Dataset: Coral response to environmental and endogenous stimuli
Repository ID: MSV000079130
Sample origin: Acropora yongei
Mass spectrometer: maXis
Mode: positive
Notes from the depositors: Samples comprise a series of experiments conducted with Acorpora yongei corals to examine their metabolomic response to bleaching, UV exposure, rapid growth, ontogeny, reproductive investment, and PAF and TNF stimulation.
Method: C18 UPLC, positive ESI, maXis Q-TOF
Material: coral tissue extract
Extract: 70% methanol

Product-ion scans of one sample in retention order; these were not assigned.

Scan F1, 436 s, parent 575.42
strong (>30%): 575.41
medium (5-30%): 392.86 357.25 406.83 236.92 322.28 458.84 133.98 419.13 562.80 385.16 575.49 528.80 464.85 544.79 518.68 417.18 220.93 500.79 509.81 506.23 396.84

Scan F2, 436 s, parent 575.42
strong (>30%): 575.41
medium (5-30%): 511.35 135.01 389.29 432.87 374.85 261.15 575.26 133.09 141.07 390.31 216.92 346.86 323.92 392.85 240.81 410.87 575.52 573.33 503.79 573.24 349.17

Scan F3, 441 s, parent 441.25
strong (>30%): 205.06 345.85 389.02 329.85 380.89 259.16 354.92 432.87 337.21 439.29 311.30 328.89 310.35 228.98 313.21 348.85 380.16 376.82 209.09 387.28 412.83 234.90

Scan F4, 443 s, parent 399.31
strong (>30%): 399.31
medium (5-30%): 328.03 262.60 392.91 179.14 188.93 125.00 320.86 341.90 219.93 252.38 284.26 261.91 135.00 306.90 368.87 399.12 233.97 353.20 303.38 375.06 281.18

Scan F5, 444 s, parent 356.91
strong (>30%): 355.28 220.93
medium (5-30%): 127.00 296.33 195.10 315.39 268.97 312.92 303.12 335.89 222.91 330.21 349.22 355.15 167.09 333.98 338.89 355.22 223.92 331.21 228.98 330.91

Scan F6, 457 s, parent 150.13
strong (>30%): 135.10 134.10
medium (5-30%): 150.13 136.11 120.08
weak (<5%): 106.06 121.09 107.07 117.07 148.11 118.07 115.05 91.05

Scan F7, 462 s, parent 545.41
strong (>30%): 545.40
medium (5-30%): 378.34 498.51 519.04 339.47 121.06 422.81 528.84 530.36 194.93 292.90 392.91 278.92 513.35 443.35 158.96 458.84 470.83 428.83 481.82 232.11 242.91

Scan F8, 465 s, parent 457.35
strong (>30%): 457.35
medium (5-30%): 186.93 295.21 154.05 394.83 280.93 292.89 274.93 371.88 434.84 457.19 325.85 400.21 304.89 455.30 412.83 184.07 349.22 318.61 331.23 420.17 370.26

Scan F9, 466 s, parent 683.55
strong (>30%): 353.26
medium (5-30%): 355.24 354.27 574.21 464.88 683.46 517.19 474.84 499.84 645.44 356.23 509.15 572.75 400.86 139.07 430.80 550.20 589.79 498.86 359.29 503.81 568.17

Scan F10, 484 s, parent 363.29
strong (>30%): 179.14 123.08
medium (5-30%): 363.29 93.07 147.11 307.23 95.08 145.10 109.10 119.08 126.10 331.28 235.18 121.10 284.88 193.16 332.27 138.10 159.12 137.10 111.08 226.95

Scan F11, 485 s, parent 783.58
strong (>30%): 403.28
medium (5-30%): 404.29 372.90 403.34 457.31 139.01 404.22 588.45 781.55 365.21 714.71 712.70 401.20 619.48 783.49 725.45 663.75 376.89 601.45 645.80 781.60 406.98

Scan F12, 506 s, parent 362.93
strong (>30%): 158.97 300.89 90.98 361.26 185.02 363.25 323.20 237.17 278.90 272.27 361.31 226.95 261.14 361.23
medium (5-30%): 339.24 324.89 363.28 235.12 332.91 161.18 362.85

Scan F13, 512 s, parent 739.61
strong (>30%): 381.30 382.30
medium (5-30%): 383.31 226.95 262.93 141.55 158.96 437.28 486.82 490.90 596.37 382.82
weak (<5%): 287.19 349.88 264.94 184.08 384.73 384.88 439.30 242.92 451.43 460.87

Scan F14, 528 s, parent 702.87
strong (>30%): 226.95
medium (5-30%): 362.93 379.22 535.81 292.91 294.94 158.96 395.92 659.47 357.93 577.38 229.61 560.50 524.80 434.81 393.29 548.83 276.94 162.43 343.16 500.15 512.40

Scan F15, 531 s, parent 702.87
strong (>30%): 226.95
medium (5-30%): 361.02 558.79 412.87 294.94 342.26 90.98 290.95 115.08 362.92 382.90 422.99 561.51 158.97 329.15 430.92 457.24 560.10 529.32 513.25 635.33 128.95

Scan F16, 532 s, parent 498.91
strong (>30%): 226.95
medium (5-30%): 158.96 227.96 226.80 176.98 294.94 437.39 497.21 337.83 415.23 362.94 232.93 404.84 499.24 276.94 300.88 322.87 362.98 385.84 438.84 270.11 357.86

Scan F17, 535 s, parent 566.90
strong (>30%): 226.95
medium (5-30%): 158.96 96.95 441.13 321.28 390.86 532.81 227.96 308.90 333.20 334.88 564.27 299.16 221.15 229.64 200.96 565.30 312.30 363.27 556.84 532.86 565.35

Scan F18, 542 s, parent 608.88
strong (>30%): 200.95 336.93
medium (5-30%): 201.96 418.23 360.88 477.68 135.01 249.18 606.39 378.90 202.96 362.86 405.31 436.38 270.99 497.24 303.23 227.95 202.51 310.93 605.40 265.96

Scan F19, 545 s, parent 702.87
strong (>30%): 226.95 362.93
medium (5-30%): 430.91 627.53 185.09 265.95 276.93 663.12 524.83 566.86 588.37 700.54 363.93 200.95 227.96 329.24 366.93 451.88 599.09 478.82 588.87 158.96

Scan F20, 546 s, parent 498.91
strong (>30%): 158.96 226.95
medium (5-30%): 159.97 184.90 345.84 295.15 227.95 270.99 298.92 90.98 497.31 285.02 496.34 497.37 340.90 284.13 480.24 227.87 227.27 135.12 385.25 159.51

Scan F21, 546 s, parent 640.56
strong (>30%): 640.55 297.21
medium (5-30%): 640.61 221.15 520.08 356.29 284.92 195.12 180.08 283.27 372.16 310.94 171.07 638.55 226.96 95.09 285.28 249.04 583.87 390.86 390.77 609.31

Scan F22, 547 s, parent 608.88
strong (>30%): 200.95
medium (5-30%): 336.93 321.23 267.16 334.25 378.92 337.85 384.89 185.13 254.05 227.03 243.94 273.17 521.34 265.96 226.95 577.39 135.00 201.95 268.96 551.29 384.11

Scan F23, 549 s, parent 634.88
strong (>30%): 226.95 158.96
medium (5-30%): 301.15 532.35 135.01 635.14 476.38 293.18 265.97 460.27 498.82 598.91 400.83 427.11 414.82 495.50 425.84 500.83 457.18 567.35 276.93 431.92

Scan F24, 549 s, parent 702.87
strong (>30%): 226.95 294.93 362.93
medium (5-30%): 200.96 228.98 430.91 183.06 227.97 333.21 436.87 463.82 220.11 382.85 302.21 372.92 514.77 194.94 702.49 360.86 518.85 370.07 361.61

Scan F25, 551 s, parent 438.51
strong (>30%): 438.50
medium (5-30%): 214.25
weak (<5%): 301.25 357.16 438.56 242.29 110.10 362.85 186.21 411.41 173.08 165.00 215.26 338.33 438.36 204.93 164.09 385.82 249.11 325.83 433.53 436.04

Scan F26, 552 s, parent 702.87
strong (>30%): 226.95 362.93
medium (5-30%): 702.80 135.01 430.91 158.97 249.11 365.14 228.96 451.88 462.90 520.82 288.93 295.94 702.56 458.85 294.94 367.14 542.77 641.46 161.01 90.97

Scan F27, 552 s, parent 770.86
strong (>30%): 226.95 362.92 184.08
medium (5-30%): 413.27 430.92 363.93 211.05 757.58 200.96 546.81 406.97 158.97 501.24 395.05 362.97 692.83 288.85 393.05 563.12 227.21 242.92 545.46

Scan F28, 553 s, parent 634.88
strong (>30%): 226.95
medium (5-30%): 362.92 158.97 227.96 363.93 408.90 228.97 197.06 125.13 294.94 537.21 291.23 631.49 550.80 566.83 199.52 210.11 366.11 575.33 616.78 301.21 397.23

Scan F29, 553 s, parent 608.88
strong (>30%): 200.95 158.96
medium (5-30%): 240.92 370.88 249.18 201.95 262.94 226.95 270.99 157.09 312.99 265.93 269.99 573.85 576.37 307.14 404.91 135.00 272.06 263.17 607.36 301.14

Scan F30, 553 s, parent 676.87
strong (>30%): 200.95 336.93 226.95 268.95
medium (5-30%): 270.97 362.93 135.00 337.11 674.42 266.85 615.47 457.36 353.16 415.34 425.87 394.29 462.83 565.34 658.78 497.32 438.50 439.51

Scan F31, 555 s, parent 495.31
strong (>30%): 495.30
medium (5-30%): 158.96 226.95 220.94 336.86
weak (<5%): 85.65 158.99 291.24 135.00 357.14 140.96 381.30 291.14 318.09 379.16 466.87 241.01 495.36 495.47 207.10 208.07 292.89

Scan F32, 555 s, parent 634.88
strong (>30%): 226.95
medium (5-30%): 227.95 365.05 233.23 242.11 429.28 452.81 296.17 495.31 200.97 278.18 294.96 135.01 439.52 228.95 406.90 362.92 419.36 294.93 277.18 158.96 496.31

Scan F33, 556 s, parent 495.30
strong (>30%): 495.30 158.97
medium (5-30%): 495.25 381.29 220.93 226.95 289.90 354.30 482.83 197.07 254.29 357.15 493.28 195.99 274.09 153.10 493.29 493.31 135.05 409.25 493.52 493.78

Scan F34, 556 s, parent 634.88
strong (>30%): 226.95 158.97
medium (5-30%): 294.94 227.95 462.33 277.17 569.32 339.26 381.30 439.21 632.50 200.95 449.82 499.32 632.37 228.96 393.28 508.40 195.86 362.92 431.85 483.85

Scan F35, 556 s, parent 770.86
strong (>30%): 226.95 362.93 184.07 413.27
medium (5-30%): 498.91 294.94 439.52 430.91 158.96 447.34 431.92 242.92 379.28 427.17 546.85 414.26 615.77 369.20 640.84 572.84 249.10 588.82

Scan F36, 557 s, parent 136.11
strong (>30%): 121.09 120.08 136.11
medium (5-30%): 106.07 134.10 122.09 105.06 108.09 103.05 118.06 122.05 91.04 117.06 119.06 108.08 119.07 94.07 95.07 107.07 92.05 115.06 133.54

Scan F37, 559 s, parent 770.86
strong (>30%): 226.95 184.07
medium (5-30%): 362.93 294.95 158.97 430.91 413.27 767.58 201.16 246.94 590.80 397.19 348.89 480.80 411.25 709.50 444.25 242.92 378.90 770.98 270.98 362.74

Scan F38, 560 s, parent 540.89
strong (>30%): 200.95
medium (5-30%): 135.00 111.04 540.83 337.94 538.59 269.86 341.15 226.95 336.92 484.86 420.33 201.95 270.98 487.39 197.97 480.29 140.96 540.88 532.88 496.36 521.58

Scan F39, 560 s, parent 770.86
strong (>30%): 226.95 362.93 430.92 413.26 184.08 158.97 294.94
medium (5-30%): 414.27 359.90 566.89 270.98 431.92 523.80 475.12 604.78 570.86 684.81 437.89 409.29 720.82 440.87 227.95

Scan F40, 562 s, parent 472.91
strong (>30%): 200.95
medium (5-30%): 226.95 256.18 171.01 448.14 428.85 457.41 135.01 425.14 473.13 277.14 270.98 469.39 232.92 300.88 470.38 337.15 268.95 97.77 201.83 137.06 336.92

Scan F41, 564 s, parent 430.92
strong (>30%): 158.96
medium (5-30%): 226.95 429.31 90.98 135.00 312.29 137.12 198.01 311.29 156.98 314.86 229.47 429.28 159.16 252.58

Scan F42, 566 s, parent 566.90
strong (>30%): 226.95 158.96
medium (5-30%): 564.37 261.07 362.93 381.29 160.97 191.09 534.78 158.99 405.83 90.98 211.09 314.90 226.49 565.39 434.89 298.90 529.83 435.28 232.90 364.88

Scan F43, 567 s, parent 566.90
strong (>30%): 226.95 158.96
medium (5-30%): 160.97 226.40 206.89 566.82 50.02 227.96 294.93 112.40 476.16 90.97 294.87 247.10 413.28 493.25 564.40 565.33 398.25 335.17 430.23 277.94

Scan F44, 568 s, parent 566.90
strong (>30%): 226.95 158.96
medium (5-30%): 227.95 207.11 228.89 90.98 294.87 398.88 274.90 509.28 269.14 386.35 366.90 565.33 567.22
weak (<5%): 366.04 160.24 429.29 159.44 229.33 305.94 255.83

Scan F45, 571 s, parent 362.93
strong (>30%): 226.95 363.24 158.97 179.10 184.92 119.09 179.15 209.09 135.12 204.06 90.97 234.09 299.16 129.06 173.13
medium (5-30%): 233.25 363.13 135.10 282.87 230.06 359.05 108.05

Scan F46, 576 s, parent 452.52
strong (>30%): 452.52
medium (5-30%): 385.19 275.24 432.32 258.28 301.22 96.92 279.13 357.85 450.29 156.07 242.29 184.90 452.56 347.23 384.27 262.24 404.84 449.92 449.17

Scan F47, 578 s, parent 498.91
strong (>30%): 226.95 158.96
medium (5-30%): 184.89 323.87 90.97 254.96 160.96 496.54 161.02 478.17 361.85 76.95 363.28 271.13 232.89 228.98 497.36 227.96 430.84 414.82 227.54 431.27

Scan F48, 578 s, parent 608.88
strong (>30%): 200.95
medium (5-30%): 226.95 336.93 268.95 310.93 576.88 233.24 283.26 574.34 227.96 158.97 337.94 270.99 606.49 153.02 563.06 435.29 476.34 177.49 404.90 349.16 266.97

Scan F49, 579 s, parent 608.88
strong (>30%): 200.95
medium (5-30%): 336.93 158.97 270.98 202.97
weak (<5%): 128.96 202.95 606.89 338.93 250.16 268.94 351.18 467.87 198.95 226.95 197.08 475.12 509.31 439.50 323.12 276.27 605.24

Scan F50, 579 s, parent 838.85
strong (>30%): 430.91 226.95 362.93 498.91
medium (5-30%): 294.94 431.01 804.82 381.31 637.74 500.88 441.28 711.44 363.94 381.28 666.74 415.92 570.86 624.80 638.35 838.50 261.10 339.08

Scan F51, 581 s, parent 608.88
strong (>30%): 200.95 336.93 404.92
medium (5-30%): 265.96 158.97 472.91 135.00 186.12 253.11 403.96 270.97 201.96 539.41 406.93 280.90 337.95 474.83 566.89 594.82 497.20 405.92 606.29

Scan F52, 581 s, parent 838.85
strong (>30%): 430.91 362.93 226.95
medium (5-30%): 294.94 498.90 588.80 568.90 432.91 431.91 430.25 369.89 479.20 500.90 628.22 657.83 507.15 447.89 486.33 413.28 422.23 567.89 566.89

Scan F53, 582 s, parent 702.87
strong (>30%): 226.95 362.93
medium (5-30%): 158.97 294.94 430.91 181.08 363.86 498.83 267.15 547.00 566.78 355.21 230.92 431.91 227.96 295.95 361.34 350.27 457.34 658.17
weak (<5%): 363.92 364.93

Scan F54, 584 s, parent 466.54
strong (>30%): 466.53 158.97
medium (5-30%): 135.00 464.31 130.00 126.10 209.08 307.19 243.29 226.94 466.48 464.25 464.56 237.11 463.33 208.94 380.30 262.92 351.22 399.22 334.90 382.89

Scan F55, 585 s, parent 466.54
strong (>30%): 466.54
medium (5-30%): 226.95 303.16 158.97 295.62 129.99 195.10 422.30 228.22 463.30 466.24 242.28 243.29 263.13 315.12 464.41
weak (<5%): 466.48 200.87 466.59 240.92 462.39 298.91

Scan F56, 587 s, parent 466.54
strong (>30%): 466.54
medium (5-30%): 158.96 198.95 123.94 449.28 135.00
weak (<5%): 351.18 219.10 286.11 194.94 223.08 226.96 422.85 464.25 466.43 460.17 209.07 466.86 242.28 466.25 90.98 449.23

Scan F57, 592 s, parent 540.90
strong (>30%): 200.95
medium (5-30%): 135.00 158.96 226.89 517.35 295.12 203.07 226.95 136.01 242.94 155.96 227.96 270.98 538.32 129.99 441.29 370.35 422.84 201.96 342.27 538.39 539.34

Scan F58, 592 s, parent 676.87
strong (>30%): 336.93 226.95 200.95
medium (5-30%): 158.96 202.95 527.43 337.94 268.94 401.95 676.50 228.95 406.97 404.93 496.36 132.99 135.00 492.15 552.85 430.91 556.83 582.89 58.08

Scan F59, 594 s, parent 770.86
strong (>30%): 226.95 430.91 362.93
medium (5-30%): 431.92 158.96 294.94 263.13 521.83 140.96 362.07 364.94 367.86 368.87 372.90 718.85 518.85 702.84 227.95 243.94 570.87 768.49 94.52

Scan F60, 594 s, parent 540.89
strong (>30%): 200.95
medium (5-30%): 226.95 541.21 135.00 198.08 214.07 471.05 132.99 270.98 155.97 215.06 245.15 378.92 249.15 221.11 339.07 336.92 417.89 289.18 201.96 227.95 312.88

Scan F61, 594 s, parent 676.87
strong (>30%): 200.95 226.95 158.96
medium (5-30%): 336.93 270.98 265.97 362.92 337.93 404.91 90.98 243.02 202.96 174.96 350.72 337.23 512.08 588.50 226.08 339.16 268.94 430.92 132.98

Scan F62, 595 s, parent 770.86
strong (>30%): 226.95 362.93 430.91
medium (5-30%): 158.96 294.94 184.07 498.91 431.93 227.95 363.94 268.96 595.36 767.61 660.90 364.93 437.88 242.93 237.93 518.87 490.94 377.19 712.46

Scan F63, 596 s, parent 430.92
strong (>30%): 158.96
medium (5-30%): 226.95 429.32 90.98 311.29 293.20 252.88 428.30 429.21 149.02 429.17 365.18 178.01 413.23 413.15 176.98 149.13 376.21 197.07 292.90 310.28 197.02
